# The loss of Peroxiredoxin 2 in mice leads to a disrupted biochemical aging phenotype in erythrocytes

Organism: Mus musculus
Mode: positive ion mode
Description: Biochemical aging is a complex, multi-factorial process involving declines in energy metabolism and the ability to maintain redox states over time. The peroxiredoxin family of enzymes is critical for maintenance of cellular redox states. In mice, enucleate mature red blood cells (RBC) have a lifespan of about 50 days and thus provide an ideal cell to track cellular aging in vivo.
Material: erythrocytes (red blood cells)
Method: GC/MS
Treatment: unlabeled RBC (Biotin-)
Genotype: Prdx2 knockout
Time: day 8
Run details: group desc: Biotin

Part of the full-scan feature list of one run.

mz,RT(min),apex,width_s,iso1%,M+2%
96.1,14.72,1.0e6,2,-,-
326.8,14.72,6.4e5,2,-,-
104.2,14.72,5.1e5,2,-,-
172.3,14.72,4.5e5,2,-,-
352.3,14.72,4.2e5,2,-,-
190.3,14.72,3.2e5,2,-,-
129.0,14.72,2.2e7,1,15,21
329.3,14.72,1.3e7,1,23,5
73.0,14.72,1.2e7,2,-,-
75.0,14.72,7.8e6,1,-,-
368.4,14.72,6.9e6,1,26,3
95.1,14.72,6.0e6,2,-,-
57.1,14.72,5.7e6,2,5,8
121.1,14.72,5.3e6,1,-,-
119.1,14.72,5.2e6,1,-,-
81.1,14.72,5.2e6,1,14,-
353.3,14.72,4.9e6,1,29,8
55.1,14.72,4.8e6,2,-,-
145.2,14.72,4.6e6,1,-,-
107.1,14.72,4.5e6,1,-,-
69.1,14.72,4.1e6,1,-,-
105.1,14.72,4.0e6,1,-,-
328.4,14.72,3.9e6,1,-,-
71.1,14.72,3.8e6,2,-,-
133.1,14.72,3.6e6,2,-,-
93.1,14.72,3.3e6,1,-,-
159.1,14.72,3.3e6,1,-,-
147.2,14.72,3.2e6,2,-,-
109.1,14.72,3.1e6,2,-,-
79.1,14.72,3.1e6,1,-,-
120.2,14.72,3.1e6,1,-,-
91.1,14.72,3.1e6,1,-,-
143.1,14.72,2.9e6,1,-,-
247.3,14.72,2.8e6,2,19,6
135.1,14.72,2.6e6,1,-,-
161.2,14.72,2.5e6,1,-,-
213.2,14.72,2.4e6,1,-,-
255.3,14.72,2.3e6,1,27,8
458.4,14.72,2.1e6,1,31,13
83.1,14.72,2.1e6,2,12,26
